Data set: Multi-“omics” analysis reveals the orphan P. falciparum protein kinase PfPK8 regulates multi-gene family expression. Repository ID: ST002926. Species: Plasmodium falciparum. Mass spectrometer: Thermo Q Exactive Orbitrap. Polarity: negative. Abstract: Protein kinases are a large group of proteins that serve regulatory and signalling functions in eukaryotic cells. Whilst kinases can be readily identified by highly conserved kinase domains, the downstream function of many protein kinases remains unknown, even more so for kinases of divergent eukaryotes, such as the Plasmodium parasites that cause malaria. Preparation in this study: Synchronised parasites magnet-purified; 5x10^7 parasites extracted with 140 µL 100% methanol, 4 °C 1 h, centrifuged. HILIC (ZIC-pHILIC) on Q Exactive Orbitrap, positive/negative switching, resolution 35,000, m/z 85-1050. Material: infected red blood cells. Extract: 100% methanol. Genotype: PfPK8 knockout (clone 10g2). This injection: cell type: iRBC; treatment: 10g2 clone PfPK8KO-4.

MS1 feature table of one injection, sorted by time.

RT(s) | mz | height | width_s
185 | 112.977 | 1.7e5 | 15
185 | 112.996 | 1.2e5 | 25
185 | 137.941 | 8.0e4 | 158
190 | 227.177 | 4.6e4 | 25
196 | 96.970 | 1.5e5 | 14
197 | 112.994 | 2.1e5 | 13
197 | 112.974 | 7.2e4 | 6
205 | 112.998 | 7.0e4 | 15
210 | 1033.748 | 7.5e4 | 10
210 | 1036.766 | 6.4e4 | 9
210 | 1040.795 | 5.9e4 | 10
210 | 987.754 | 5.2e4 | 7
210 | 997.749 | 5.1e4 | 6
210 | 971.732 | 4.9e4 | 5
211 | 957.716 | 7.7e4 | 8
211 | 1008.735 | 7.4e4 | 7
211 | 112.999 | 4.8e4 | 10
211 | 85.836 | 4.7e4 | 7
213 | 112.974 | 1.4e5 | 8
213 | 982.718 | 7.3e4 | 8
213 | 88.391 | 7.3e4 | 11
213 | 98.967 | 7.2e4 | 186
215 | 85.613 | 1.2e5 | 9
215 | 86.286 | 9.7e4 | 17
215 | 817.501 | 9.4e4 | 7
215 | 88.504 | 7.7e4 | 8
216 | 85.726 | 4.3e5 | 6
216 | 781.502 | 1.6e5 | 7
216 | 112.979 | 1.4e5 | 6
216 | 773.684 | 1.2e5 | 7
217 | 735.511 | 1.4e5 | 7
217 | 801.559 | 1.3e5 | 4
217 | 751.530 | 1.0e5 | 4
217 | 473.282 | 9.9e4 | 12
218 | 763.540 | 2.6e5 | 10
218 | 791.485 | 2.4e5 | 11
218 | 88.393 | 1.5e5 | 10
218 | 766.476 | 1.2e5 | 11
218 | 85.278 | 9.6e4 | 9
219 | 460.799 | 3.4e5 | 10
219 | 819.518 | 3.3e5 | 10
219 | 755.487 | 1.8e5 | 13
219 | 458.282 | 1.5e5 | 12
219 | 85.614 | 1.5e5 | 8
219 | 85.724 | 1.5e5 | 9
219 | 729.472 | 1.4e5 | 5
219 | 826.560 | 6.8e4 | 7
220 | 86.062 | 3.8e5 | 16
220 | 85.503 | 3.2e5 | 16
220 | 85.838 | 2.5e5 | 9
220 | 489.277 | 2.3e5 | 9
220 | 112.977 | 2.1e5 | 6
220 | 87.394 | 2.1e5 | 5
220 | 471.289 | 1.1e5 | 12
220 | 92.726 | 8.1e4 | 12
220 | 92.838 | 7.8e4 | 7
221 | 765.470 | 2.9e5 | 11
221 | 741.470 | 2.7e5 | 11
221 | 474.257 | 2.4e5 | 7
221 | 85.947 | 2.1e5 | 11
221 | 462.256 | 1.6e5 | 11
221 | 981.717 | 1.5e5 | 17
221 | 95.954 | 1.4e5 | 4
221 | 89.836 | 9.2e4 | 13
221 | 92.950 | 7.3e4 | 17
222 | 459.289 | 3.9e5 | 11
222 | 731.488 | 2.8e5 | 12
222 | 717.472 | 2.8e5 | 10
222 | 466.308 | 2.3e5 | 6
222 | 87.618 | 2.2e5 | 8
222 | 725.498 | 2.1e5 | 10
222 | 695.465 | 2.0e5 | 9
222 | 87.170 | 1.9e5 | 5
222 | 96.970 | 1.8e5 | 7
222 | 464.273 | 1.6e5 | 6
223 | 322.214 | 2.8e5 | 12
223 | 461.249 | 1.8e5 | 9
223 | 747.661 | 1.7e5 | 7
223 | 327.179 | 1.6e5 | 11
224 | 418.270 | 4.4e5 | 14
224 | 450.257 | 2.1e5 | 11
224 | 881.515 | 2.0e5 | 6
224 | 463.264 | 9.1e4 | 14
224 | 95.506 | 6.7e4 | 5
225 | 90.172 | 2.7e5 | 9
225 | 1035.763 | 2.1e5 | 8
225 | 725.996 | 1.9e5 | 7
225 | 391.247 | 1.6e5 | 13
225 | 698.483 | 1.5e5 | 10
225 | 87.729 | 1.1e5 | 8
225 | 87.281 | 7.9e4 | 7
226 | 86.174 | 2.8e5 | 18
226 | 825.555 | 2.8e5 | 14
226 | 1007.731 | 2.7e5 | 13
226 | 702.516 | 1.0e5 | 5
226 | 669.450 | 1.0e5 | 9
226 | 801.550 | 9.2e4 | 13
226 | 93.063 | 6.9e4 | 14
227 | 831.503 | 4.8e5 | 12
227 | 756.483 | 4.7e5 | 14
227 | 983.731 | 4.2e5 | 16
227 | 1009.748 | 3.8e5 | 15
227 | 909.550 | 3.4e5 | 8
227 | 780.482 | 2.9e5 | 8
227 | 431.033 | 2.8e5 | 24
227 | 732.485 | 2.8e5 | 7
227 | 87.170 | 2.6e5 | 8
227 | 92.840 | 2.6e5 | 10
227 | 87.506 | 2.5e5 | 10
227 | 1039.793 | 2.4e5 | 9
227 | 92.952 | 2.3e5 | 7
227 | 92.728 | 2.1e5 | 8
227 | 309.174 | 2.1e5 | 7
227 | 95.730 | 2.1e5 | 9
227 | 1037.778 | 1.9e5 | 9
227 | 89.837 | 1.7e5 | 8
227 | 90.058 | 1.5e5 | 17
227 | 402.745 | 1.4e5 | 12
227 | 353.199 | 1.2e5 | 7
227 | 96.065 | 1.2e5 | 8
227 | 316.076 | 8.7e4 | 7
228 | 390.745 | 4.4e5 | 12
228 | 87.618 | 4.1e5 | 15
228 | 697.481 | 3.7e5 | 15
228 | 645.450 | 3.2e5 | 14
228 | 913.575 | 2.7e5 | 7
228 | 723.495 | 2.6e5 | 13
228 | 847.534 | 2.5e5 | 8
228 | 386.761 | 2.2e5 | 7
228 | 237.080 | 1.7e5 | 8
228 | 95.506 | 9.4e4 | 9
229 | 418.775 | 2.9e5 | 18
229 | 87.615 | 9.7e4 | 12
230 | 378.745 | 3.2e5 | 10
230 | 850.554 | 3.0e5 | 15
230 | 465.095 | 1.2e5 | 9
230 | 840.565 | 1.1e5 | 7
230 | 248.080 | 1.1e5 | 7
230 | 647.465 | 9.6e4 | 17
230 | 912.570 | 4.4e5 | 16
230 | 297.280 | 3.2e5 | 17
230 | 700.500 | 2.6e5 | 24
230 | 369.265 | 1.8e5 | 10
230 | 1038.780 | 1.7e5 | 10
231 | 463.095 | 4.7e5 | 28
231 | 300.045 | 3.4e5 | 31
231 | 855.502 | 2.1e5 | 10
231 | 307.264 | 1.9e5 | 12
231 | 910.554 | 1.7e5 | 12
231 | 87.504 | 8.7e4 | 16
232 | 283.231 | 4.2e5 | 7
232 | 283.290 | 3.3e5 | 5
232 | 281.216 | 3.1e5 | 4
232 | 95.954 | 2.8e5 | 13
233 | 300.027 | 1.9e5 | 12
233 | 87.730 | 1.7e5 | 9
233 | 339.291 | 7.0e4 | 7
233 | 370.234 | 6.0e4 | 7
234 | 295.264 | 3.1e5 | 14
234 | 309.280 | 2.7e5 | 10
234 | 464.096 | 2.4e5 | 16
234 | 251.096 | 1.9e5 | 7
234 | 311.259 | 1.6e5 | 11
234 | 87.170 | 1.3e5 | 4
234 | 327.234 | 9.5e4 | 10
235 | 327.254 | 4.6e5 | 14
235 | 329.270 | 3.8e5 | 29
235 | 112.994 | 2.2e5 | 7
235 | 306.252 | 9.6e4 | 20
235 | 325.275 | 9.0e4 | 10
235 | 327.290 | 7.8e4 | 5
236 | 299.222 | 4.1e5 | 12
236 | 301.217 | 3.9e5 | 10
236 | 313.238 | 2.9e5 | 15
236 | 339.254 | 1.5e5 | 12
237 | 301.238 | 3.6e5 | 11
237 | 373.044 | 3.1e5 | 17
237 | 355.249 | 2.4e5 | 10
237 | 505.052 | 1.9e5 | 6
237 | 353.270 | 1.6e5 | 10
237 | 698.482 | 1.4e5 | 10
237 | 242.039 | 8.0e4 | 20
238 | 327.217 | 3.1e5 | 10
238 | 791.545 | 3.0e5 | 36
238 | 341.233 | 2.4e5 | 10
238 | 325.238 | 2.2e5 | 6
238 | 497.289 | 1.7e5 | 10
238 | 355.285 | 1.7e5 | 12
238 | 507.272 | 1.7e5 | 11
238 | 383.280 | 1.5e5 | 7
238 | 250.145 | 8.8e4 | 16
238 | 339.326 | 8.1e4 | 17
238 | 85.029 | 6.5e4 | 7
239 | 267.233 | 4.5e5 | 18
239 | 281.215 | 3.5e5 | 7
239 | 283.290 | 3.4e5 | 10
239 | 391.075 | 3.1e5 | 17
239 | 866.567 | 2.7e5 | 20
239 | 167.020 | 2.3e5 | 10
239 | 285.222 | 2.2e5 | 18
239 | 314.205 | 5.6e4 | 8
240 | 255.269 | 2.8e5 | 7
240 | 311.223 | 2.2e5 | 9
240 | 277.144 | 2.0e5 | 11
240 | 112.991 | 8.7e4 | 10
240 | 271.167 | 5.7e4 | 5
241 | 242.221 | 2.2e5 | 10
241 | 239.129 | 2.2e5 | 8
241 | 225.186 | 1.4e5 | 9
241 | 369.301 | 7.2e4 | 18
242 | 277.181 | 4.4e5 | 10
242 | 390.077 | 4.1e5 | 31
242 | 447.085 | 2.9e5 | 25
242 | 311.099 | 1.7e5 | 25
242 | 285.244 | 7.5e4 | 10
242 | 90.951 | 5.9e4 | 23
243 | 666.540 | 4.3e5 | 28
243 | 762.509 | 3.1e5 | 16
243 | 635.490 | 3.1e5 | 21
243 | 840.540 | 3.0e5 | 20
243 | 299.259 | 3.0e5 | 10
243 | 491.091 | 2.3e5 | 10
243 | 283.307 | 2.2e5 | 5
243 | 343.052 | 1.9e5 | 14
243 | 94.980 | 1.6e5 | 7
243 | 687.519 | 1.2e5 | 7
243 | 465.094 | 1.1e5 | 18
243 | 267.055 | 1.1e5 | 13
243 | 295.227 | 6.7e4 | 11
243 | 343.250 | 5.9e4 | 6
243 | 223.058 | 5.5e4 | 5
243 | 623.491 | 4.7e4 | 6
244 | 112.977 | 2.3e5 | 9
244 | 417.071 | 2.3e5 | 19
244 | 341.269 | 2.2e5 | 12
244 | 294.179 | 1.9e5 | 10
244 | 239.034 | 1.2e5 | 6
244 | 225.008 | 1.2e5 | 14
244 | 374.044 | 1.1e5 | 7
244 | 299.186 | 4.5e5 | 11
244 | 800.546 | 1.2e5 | 6
244 | 177.139 | 1.2e5 | 4
244 | 341.197 | 1.1e5 | 10
244 | 273.207 | 1.1e5 | 7
244 | 221.155 | 1.0e5 | 11
244 | 329.232 | 9.5e4 | 10
244 | 105.038 | 6.9e4 | 23
244 | 273.171 | 6.2e4 | 6
244 | 171.066 | 5.1e4 | 12
245 | 255.197 | 4.7e5 | 12
245 | 166.040 | 4.7e5 | 31
245 | 283.193 | 3.7e5 | 10
245 | 167.038 | 3.6e5 | 35
245 | 497.335 | 2.8e5 | 23
245 | 802.562 | 2.5e5 | 17
245 | 896.603 | 1.1e5 | 17
245 | 267.160 | 9.9e4 | 14
245 | 781.544 | 9.6e4 | 42
246 | 730.539 | 3.9e5 | 46
246 | 91.177 | 3.9e5 | 69
246 | 807.559 | 3.5e5 | 40
246 | 536.505 | 3.4e5 | 28
246 | 271.228 | 3.1e5 | 9
246 | 832.570 | 2.7e5 | 3
246 | 870.585 | 2.6e5 | 41
246 | 805.582 | 2.5e5 | 20
246 | 662.510 | 2.3e5 | 15
246 | 317.055 | 2.0e5 | 22
246 | 281.282 | 1.6e5 | 4
246 | 297.082 | 1.5e5 | 6
246 | 719.535 | 1.3e5 | 5
246 | 226.026 | 1.2e5 | 5
246 | 95.954 | 6.9e4 | 17
246 | 94.067 | 5.6e4 | 5
247 | 668.555 | 2.7e5 | 18
247 | 728.524 | 1.9e5 | 22
247 | 327.181 | 1.8e5 | 5
247 | 710.477 | 1.0e5 | 17
247 | 684.461 | 9.7e4 | 28
247 | 273.134 | 9.6e4 | 15
247 | 191.137 | 9.5e4 | 5
247 | 447.060 | 7.6e4 | 6
248 | 269.176 | 2.9e5 | 12
248 | 611.488 | 2.5e5 | 16
248 | 211.134 | 1.6e5 | 10
248 | 89.043 | 1.5e5 | 18
248 | 872.600 | 1.4e5 | 11
248 | 225.150 | 7.9e4 | 28
248 | 256.200 | 6.6e4 | 8
249 | 661.505 | 3.8e5 | 26
249 | 702.508 | 3.5e5 | 42
249 | 726.509 | 1.9e5 | 14
249 | 659.489 | 1.9e5 | 13
249 | 679.505 | 1.6e5 | 8
249 | 443.248 | 1.5e5 | 18
249 | 613.503 | 1.1e5 | 12
249 | 250.145 | 6.7e4 | 5
249 | 894.585 | 6.6e4 | 13
249 | 828.576 | 6.3e4 | 8
249 | 724.501 | 4.9e4 | 8
250 | 808.572 | 2.6e5 | 20
250 | 399.250 | 2.4e5 | 57
250 | 737.496 | 2.3e5 | 20
250 | 89.024 | 1.9e5 | 97
250 | 751.548 | 1.6e5 | 13
250 | 687.521 | 1.5e5 | 7
250 | 871.591 | 1.4e5 | 17
250 | 259.155 | 1.3e5 | 7
250 | 686.476 | 1.3e5 | 11
250 | 170.131 | 1.2e5 | 12
250 | 90.953 | 1.1e5 | 24
250 | 88.286 | 6.5e4 | 8
250 | 301.042 | 6.1e4 | 13
250 | 830.557 | 5.2e4 | 7
251 | 283.297 | 4.0e5 | 7
251 | 640.524 | 3.0e5 | 24
251 | 780.540 | 2.3e5 | 26
251 | 163.123 | 2.1e5 | 9
251 | 112.994 | 1.8e5 | 11
251 | 239.085 | 1.6e5 | 5
251 | 648.629 | 1.5e5 | 13
251 | 283.206 | 1.3e5 | 19
251 | 223.051 | 1.2e5 | 5
251 | 183.139 | 1.1e5 | 6
251 | 315.218 | 1.1e5 | 8
251 | 259.192 | 1.0e5 | 7
251 | 803.566 | 9.7e4 | 16
251 | 239.073 | 6.8e4 | 14
251 | 94.067 | 4.7e4 | 4
252 | 689.495 | 2.1e5 | 35
252 | 91.288 | 1.8e5 | 44
252 | 832.576 | 1.5e5 | 13
252 | 229.155 | 7.6e4 | 24
252 | 167.044 | 5.9e4 | 10
252 | 165.031 | 5.8e4 | 12
252 | 612.492 | 5.7e4 | 16
252 | 544.269 | 4.9e4 | 9
253 | 257.212 | 1.6e5 | 10
253 | 692.619 | 9.0e4 | 11
253 | 184.129 | 5.1e4 | 8
254 | 646.614 | 4.4e5 | 39
254 | 221.082 | 3.5e5 | 39
254 | 746.563 | 2.1e5 | 27
254 | 197.118 | 1.4e5 | 10
254 | 301.202 | 1.2e5 | 11
254 | 609.473 | 1.1e5 | 23
254 | 201.149 | 1.0e5 | 5
254 | 328.257 | 9.5e4 | 6
254 | 283.231 | 3.3e5 | 15
254 | 255.205 | 3.3e5 | 14
254 | 255.160 | 3.3e5 | 12
254 | 357.301 | 3.2e5 | 16
254 | 413.197 | 2.3e5 | 28
254 | 255.268 | 2.2e5 | 10
254 | 283.306 | 2.1e5 | 4
254 | 731.543 | 2.0e5 | 23
254 | 237.080 | 1.6e5 | 10
254 | 778.566 | 1.5e5 | 14
254 | 193.051 | 1.5e5 | 13
254 | 313.166 | 1.4e5 | 5
254 | 254.076 | 1.4e5 | 5
254 | 690.505 | 1.4e5 | 13
254 | 245.139 | 1.3e5 | 8
254 | 723.507 | 1.3e5 | 12
254 | 336.327 | 1.3e5 | 8
254 | 85.029 | 1.2e5 | 15
254 | 285.065 | 1.2e5 | 7
254 | 185.112 | 1.1e5 | 15
254 | 91.174 | 1.1e5 | 41
254 | 284.284 | 6.0e4 | 14
254 | 620.598 | 5.9e4 | 22
254 | 228.169 | 5.9e4 | 5
254 | 91.285 | 5.6e4 | 7
254 | 655.517 | 4.9e4 | 7
255 | 522.284 | 3.3e5 | 12
255 | 243.196 | 1.6e5 | 8
255 | 179.056 | 1.4e5 | 15
255 | 242.139 | 9.5e4 | 4
255 | 851.615 | 8.9e4 | 7
255 | 281.216 | 7.7e4 | 13
255 | 94.067 | 5.6e4 | 31
256 | 219.175 | 1.5e5 | 192
256 | 287.186 | 1.0e5 | 18
256 | 245.176 | 9.0e4 | 6
256 | 88.286 | 6.2e4 | 6
256 | 704.519 | 5.0e4 | 7
256 | 330.273 | 4.9e4 | 19
257 | 600.324 | 4.7e5 | 14
257 | 279.124 | 2.2e5 | 24
257 | 253.144 | 2.1e5 | 9
257 | 525.303 | 1.5e5 | 12
257 | 187.134 | 1.3e5 | 13
257 | 619.290 | 1.1e5 | 7
257 | 395.244 | 1.0e5 | 6
257 | 414.201 | 5.5e4 | 16
258 | 313.238 | 4.4e5 | 10
258 | 598.309 | 1.6e5 | 10
258 | 183.103 | 1.5e5 | 5
258 | 225.113 | 1.0e5 | 5
258 | 875.684 | 8.6e4 | 9
